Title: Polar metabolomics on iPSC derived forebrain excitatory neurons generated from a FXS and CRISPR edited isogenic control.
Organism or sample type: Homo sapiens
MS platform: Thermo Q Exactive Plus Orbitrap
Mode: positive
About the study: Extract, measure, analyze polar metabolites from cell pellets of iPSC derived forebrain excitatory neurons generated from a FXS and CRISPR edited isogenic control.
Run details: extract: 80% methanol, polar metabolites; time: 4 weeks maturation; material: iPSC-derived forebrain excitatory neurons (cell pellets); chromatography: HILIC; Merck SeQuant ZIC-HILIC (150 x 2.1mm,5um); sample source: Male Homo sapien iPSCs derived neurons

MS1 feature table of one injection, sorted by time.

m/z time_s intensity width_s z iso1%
181.037 467 9.3e4 12 - -
389.056 467 7.4e4 13 - -
707.075 467 6.9e4 10 - -
344.041 467 6.5e4 12 - -
289.041 467 6.3e4 12 - -
505.048 467 5.9e4 10 - -
174.994 467 5.4e4 25 - -
118.092 467 5.1e4 20 - -
607.059 467 4.9e4 9 - -
660.063 467 4.0e4 9 - -
658.065 467 3.8e4 9 - -
550.063 467 3.7e4 13 - -
232.043 467 3.5e4 7 - -
339.048 467 3.3e4 7 - -
154.061 467 3.1e4 10 - -
121.084 467 2.9e4 12 - -
79.229 467 2.8e4 9 - -
79.451 467 2.2e4 9 - -
347.094 469 4.4e4 9 - -
178.061 469 4.3e4 16 - -
447.051 469 2.4e4 7 - -
198.011 470 2.2e5 29 - -
137.046 470 4.7e4 25 - -
199.108 470 4.6e4 58 - -
274.092 472 1.4e5 13 - -
178.071 472 1.4e5 9 - -
182.033 472 6.4e4 35 - -
164.930 472 4.2e4 14 - -
178.086 472 2.4e4 19 - -
71.061 472 2.0e4 10 - -
144.066 473 3.8e5 28 - -
310.113 473 7.4e4 9 - -
113.035 473 4.4e4 15 - -
235.015 473 4.1e4 6 - -
159.076 473 3.6e4 26 - -
76.040 473 3.6e4 39 - -
216.086 473 2.6e4 15 - -
103.059 475 3.5e5 6 - -
103.123 475 2.8e5 17 - -
120.060 475 1.8e5 14 - -
172.097 475 9.3e4 30 - -
120.059 475 8.7e4 13 - -
234.185 475 6.1e4 67 - -
212.112 475 5.7e4 16 - -
186.112 475 4.9e4 71 - -
332.095 475 4.9e4 9 - -
153.066 475 4.4e4 57 - -
152.057 475 4.3e4 30 - -
109.101 475 3.7e4 33 - -
112.095 475 3.7e4 7 - -
211.962 475 3.6e4 7 - -
192.077 475 3.5e4 13 - -
108.081 475 3.0e4 23 - -
195.080 476 1.3e5 12 - -
263.074 476 1.1e5 7 - -
162.076 476 9.8e4 22 - -
181.097 476 6.0e4 49 - -
142.948 476 5.9e4 25 - -
292.035 476 5.6e4 9 - -
166.134 476 5.3e4 12 - -
180.003 476 5.1e4 14 - -
244.098 476 5.0e4 14 - -
150.066 476 4.1e4 12 - -
565.155 476 4.1e4 12 - -
254.175 476 3.4e4 12 - -
187.108 476 3.3e4 36 - -
175.108 476 3.2e4 30 - -
305.069 477 2.7e5 19 - -
217.062 477 1.7e5 9 - -
424.115 477 1.5e5 13 1 25
213.094 477 1.5e5 38 - -
440.092 477 1.5e5 16 - -
120.073 477 8.6e4 14 - -
274.071 477 7.9e4 14 - -
148.112 477 7.3e4 23 - -
233.044 477 6.6e4 10 - -
358.197 477 5.9e4 7 - -
180.138 477 5.9e4 36 - -
120.107 477 5.8e4 14 - -
418.111 477 5.4e4 12 - -
236.128 477 3.9e4 7 - -
252.988 477 3.8e4 7 - -
130.098 477 3.3e4 16 - -
85.029 477 3.1e4 26 - -
240.108 477 2.9e4 10 - -
146.081 479 3.9e5 14 - -
198.043 479 1.7e5 12 - -
193.095 479 1.6e5 20 - -
165.139 479 1.3e5 20 - -
118.082 479 1.1e5 26 - -
220.097 479 9.4e4 30 - -
196.039 479 8.4e4 23 - -
173.041 479 7.7e4 14 - -
251.017 479 7.2e4 13 - -
261.088 479 6.9e4 17 - -
734.568 479 6.7e4 16 - -
363.028 479 5.9e4 12 - -
470.143 479 4.4e4 12 - -
760.584 479 4.2e4 14 - -
220.061 479 3.7e4 6 - -
353.122 479 3.7e4 9 - -
152.107 479 3.4e4 13 - -
423.183 479 3.1e4 9 - -
214.067 480 3.2e5 12 - -
230.045 480 3.0e5 14 - -
299.052 480 2.9e5 16 - -
98.060 480 2.6e5 17 - -
380.151 480 2.1e5 13 1 30
142.048 480 1.6e5 13 - -
283.075 480 1.4e5 17 - -
375.117 480 1.1e5 17 - -
161.092 480 1.0e5 17 - -
261.121 480 1.0e5 16 - -
414.101 480 7.6e4 9 - -
189.018 480 7.5e4 14 - -
428.275 480 6.3e4 26 - -
458.065 480 6.0e4 10 - -
206.991 480 5.5e4 10 - -
172.170 480 5.0e4 14 - -
318.097 480 5.0e4 9 - -
75.058 480 4.4e4 12 - -
261.093 480 4.4e4 10 - -
581.133 480 4.1e4 10 - -
216.007 480 4.0e4 6 - -
272.185 480 4.0e4 6 - -
167.093 480 3.9e4 12 - -
269.211 480 3.6e4 38 - -
203.053 482 2.1e5 14 - -
396.129 482 1.7e5 10 - -
402.133 482 1.3e5 14 - -
317.025 482 7.4e4 14 - -
204.066 482 5.5e4 7 - -
103.053 482 5.1e4 13 - -
446.110 482 4.3e4 16 - -
295.043 482 4.2e4 12 - -
212.139 482 4.1e4 16 - -
106.087 483 3.4e5 23 - -
140.068 483 3.2e5 12 - -
232.082 483 1.8e5 13 - -
216.066 483 1.7e5 10 - -
190.051 483 1.6e5 14 - -
180.062 483 1.1e5 22 - -
214.012 483 9.3e4 13 - -
297.111 483 8.7e4 13 - -
202.108 483 8.3e4 26 - -
235.180 483 8.2e4 14 - -
118.091 483 8.2e4 39 - -
279.170 483 7.6e4 9 - -
559.138 483 6.2e4 12 - -
204.087 483 6.2e4 48 - -
166.123 483 5.5e4 22 - -
183.160 483 5.3e4 36 - -
112.112 483 5.3e4 38 - -
353.207 483 5.1e4 25 - -
158.118 483 5.0e4 14 - -
239.049 483 5.0e4 14 - -
75.056 483 4.2e4 30 - -
335.157 483 4.1e4 6 - -
195.113 483 3.9e4 64 - -
275.103 485 6.6e4 20 - -
179.154 485 6.3e4 20 - -
184.097 485 5.0e4 38 - -
129.139 485 3.4e4 7 - -
70.066 486 3.4e5 30 - -
362.083 486 1.5e5 13 - -
399.138 486 1.1e5 10 - -
292.103 486 7.4e4 23 - -
176.092 486 6.6e4 19 - -
309.129 486 4.4e4 9 - -
114.055 488 4.0e5 42 - -
336.087 488 2.4e5 14 - -
184.073 488 2.3e5 22 - -
338.050 488 1.1e5 12 - -
469.198 488 8.9e4 13 - -
125.000 488 8.8e4 12 - -
269.095 488 7.7e4 7 - -
415.115 488 7.2e4 9 - -
540.178 488 6.9e4 6 - -
134.077 488 6.4e4 7 - -
446.168 488 5.7e4 16 - -
361.087 488 4.3e4 13 - -
235.075 488 3.8e4 16 - -
343.164 489 1.9e5 14 - -
159.149 489 1.9e5 23 - -
421.131 489 1.8e5 9 - -
284.106 489 1.2e5 14 - -
208.061 489 1.1e5 12 - -
87.064 489 8.3e4 16 - -
252.144 489 6.6e4 96 - -
170.129 489 5.5e4 56 - -
281.088 489 4.6e4 10 - -
164.092 489 3.7e4 12 - -
170.033 489 2.9e4 12 - -
221.018 490 3.3e5 12 - -
537.195 490 2.7e5 10 1 23
259.107 490 1.4e5 14 - -
298.064 490 6.6e4 13 - -
104.103 490 6.0e4 19 - -
72.056 490 4.7e4 10 - -
246.087 490 4.6e4 13 - -
87.079 490 4.0e4 13 - -
154.059 492 1.8e5 10 - -
126.055 492 1.3e5 23 - -
115.050 492 8.5e4 19 - -
131.082 492 6.8e4 27 - -
101.060 492 4.6e4 17 - -
168.149 492 4.2e4 10 - -
151.087 493 7.7e4 61 - -
210.055 493 7.2e4 7 - -
152.071 493 7.1e4 26 - -
134.019 493 6.3e4 9 - -
166.134 493 5.5e4 30 - -
115.964 493 4.8e4 46 - -
136.048 495 2.6e5 14 - -
142.123 495 1.1e5 25 - -
183.149 495 1.1e5 35 - -
221.186 495 9.1e4 16 - -
388.342 495 6.6e4 30 - -
223.154 495 4.9e4 26 - -
155.154 495 4.7e4 38 - -
209.128 495 4.4e4 22 - -
194.078 496 1.1e5 12 - -
140.002 496 4.5e4 14 - -
393.297 496 4.1e4 22 - -
105.074 496 3.8e4 7 - -
272.186 496 3.1e4 13 - -
228.123 496 2.7e4 14 - -
348.070 498 2.7e5 14 - -
405.199 498 1.1e5 19 - -
181.028 498 4.9e4 7 - -
236.081 499 4.5e4 13 - -
244.097 499 4.2e4 7 - -
370.052 499 4.0e4 7 - -
139.123 501 3.5e5 35 - -
229.118 501 1.4e5 16 - -
148.043 501 7.6e4 13 - -
165.051 501 7.3e4 14 - -
218.133 501 5.0e4 10 - -
214.071 501 4.3e4 14 - -
365.087 501 2.7e4 9 - -
126.055 502 1.9e5 33 - -
147.069 502 1.8e5 10 - -
130.044 502 1.5e5 6 - -
203.223 502 1.5e5 62 - -
128.082 502 6.8e4 45 - -
170.092 502 5.3e4 46 - -
220.040 502 4.3e4 13 - -
166.046 502 4.1e4 19 - -
180.978 502 3.9e4 7 - -
175.144 502 3.2e4 12 - -
245.149 502 2.9e4 7 - -
152.032 503 3.1e5 13 - -
445.165 503 2.8e5 38 - -
402.128 503 1.5e5 13 - -
185.032 503 1.2e5 12 - -
226.050 503 1.1e5 14 - -
112.040 503 6.0e4 17 - -
315.115 503 4.9e4 12 - -
428.036 503 3.9e4 9 - -
150.103 503 3.8e4 30 - -
168.065 503 3.7e4 12 - -
89.060 503 3.5e4 15 - -
134.118 503 3.4e4 23 - -
108.081 503 2.8e4 10 - -
186.076 503 2.6e4 13 - -
178.059 505 3.8e5 38 - -
332.562 505 2.6e5 12 2 25
169.986 505 1.8e5 16 - -
131.047 505 1.2e5 13 - -
210.072 505 1.0e5 17 - -
359.091 505 8.4e4 9 - -
542.068 505 7.2e4 14 - -
337.097 505 7.0e4 12 - -
240.142 505 6.0e4 14 - -
225.054 505 5.7e4 9 - -
100.040 505 4.7e4 64 - -
104.037 505 4.5e4 22 - -
225.016 505 4.2e4 26 - -
269.211 505 4.2e4 9 - -
339.264 505 3.9e4 33 - -
146.060 505 2.9e4 12 - -
126.022 506 3.9e5 14 - -
148.073 506 2.5e5 13 - -
154.087 506 9.7e4 14 - -
209.038 506 8.7e4 15 - -
213.022 506 7.3e4 16 - -
331.092 506 6.7e4 12 - -
353.074 506 6.0e4 9 - -
85.029 506 6.0e4 14 - -
91.095 506 5.3e4 43 - -
144.928 506 4.6e4 36 - -
73.085 506 4.1e4 36 - -
156.981 506 4.0e4 43 - -
461.139 506 3.8e4 9 - -
128.107 506 3.5e4 33 - -
163.075 506 3.1e4 22 - -
133.097 506 3.1e4 13 - -
112.059 506 3.0e4 7 - -
188.093 506 2.6e4 12 - -
130.045 508 2.0e5 10 - -
130.046 508 1.8e5 9 - -
686.098 508 1.6e5 13 1 32
130.057 508 7.5e4 9 - -
144.993 508 5.5e4 33 - -
708.080 508 4.2e4 12 - -
147.066 508 4.1e4 16 - -
96.064 508 4.1e4 33 - -
221.074 508 2.8e4 16 - -
189.123 509 1.5e5 16 - -
118.091 509 8.2e4 17 - -
103.087 509 6.1e4 69 - -
272.171 509 4.6e4 32 - -
165.102 509 3.8e4 35 - -
240.108 509 3.7e4 17 - -
279.101 509 3.0e4 12 - -
95.086 509 2.9e4 22 - -
381.079 511 1.1e5 23 - -
158.986 511 8.5e4 46 - -
105.066 511 5.4e4 71 - -
142.061 511 4.1e4 15 - -
101.116 511 3.5e4 7 - -
87.056 512 1.4e5 20 - -
155.043 512 8.9e4 12 - -
222.112 512 8.0e4 33 - -
138.103 512 5.5e4 72 - -
261.144 512 4.8e4 9 - -
83.086 512 3.5e4 12 - -
177.025 514 1.6e5 15 - -
118.082 514 8.8e4 53 - -
360.150 514 5.4e4 10 - -
212.053 514 4.9e4 13 - -
162.929 514 3.7e4 16 - -
186.112 514 3.5e4 22 - -
88.087 514 3.0e4 17 - -
96.056 514 2.2e4 10 - -
190.071 515 2.4e5 13 - -
172.060 515 8.2e4 15 - -
387.087 515 6.5e4 10 - -
172.112 515 5.5e4 116 - -
166.064 515 4.6e4 39 - -
119.118 515 3.9e4 12 - -
116.034 515 3.3e4 12 - -
120.972 515 3.1e4 12 - -
199.006 515 2.8e4 6 - -
473.119 516 1.0e5 12 - -
122.006 516 5.6e4 20 - -
242.078 516 5.5e4 12 - -
186.944 516 4.6e4 13 - -
96.958 516 4.2e4 17 - -
143.154 516 2.2e4 16 - -
111.092 518 4.5e5 9 - -
128.954 518 4.5e5 16 - -
146.980 518 2.0e5 46 - -
156.991 518 1.9e5 56 - -
206.025 518 6.5e4 43 - -
202.922 518 6.1e4 15 - -
137.984 518 5.6e4 28 - -
167.118 518 4.8e4 52 - -
253.023 518 4.8e4 20 - -
343.164 518 4.2e4 9 - -
174.149 518 3.8e4 16 - -
154.052 518 3.7e4 25 - -
150.091 518 3.3e4 19 - -
144.982 519 3.5e5 41 - -
104.067 519 7.9e4 6 - -
142.948 519 5.5e4 15 - -
214.082 519 5.1e4 30 - -
209.033 519 4.9e4 41 - -
361.182 519 4.3e4 15 - -
164.930 519 4.3e4 9 - -
159.100 519 2.7e4 10 - -
70.066 521 2.5e5 28 - -
142.134 521 1.3e5 40 - -
200.041 521 6.0e4 17 - -
226.082 521 5.2e4 13 - -
146.165 521 4.7e4 56 - -
104.074 521 4.6e4 6 - -
128.071 522 4.2e5 19 - -
124.041 522 1.0e5 15 - -
352.055 522 7.9e4 13 - -
118.083 522 7.9e4 26 - -
180.062 522 6.7e4 25 - -
169.097 522 4.2e4 20 - -
100.051 522 4.0e4 32 - -
150.014 524 3.0e5 9 - -
80.050 524 1.6e5 12 - -
214.006 524 8.1e4 9 - -
101.060 524 4.8e4 23 - -
257.148 524 4.6e4 42 - -
271.021 524 4.6e4 6 - -
196.039 524 3.4e4 9 - -
178.035 524 2.5e4 10 - -
183.113 524 2.5e4 10 - -
146.060 524 2.2e4 9 - -
330.073 525 3.2e5 14 - -
297.054 525 7.8e4 10 - -
313.032 525 6.9e4 10 - -
461.138 525 5.0e4 14 - -
193.122 525 3.7e4 22 - -
228.196 525 3.6e4 12 - -
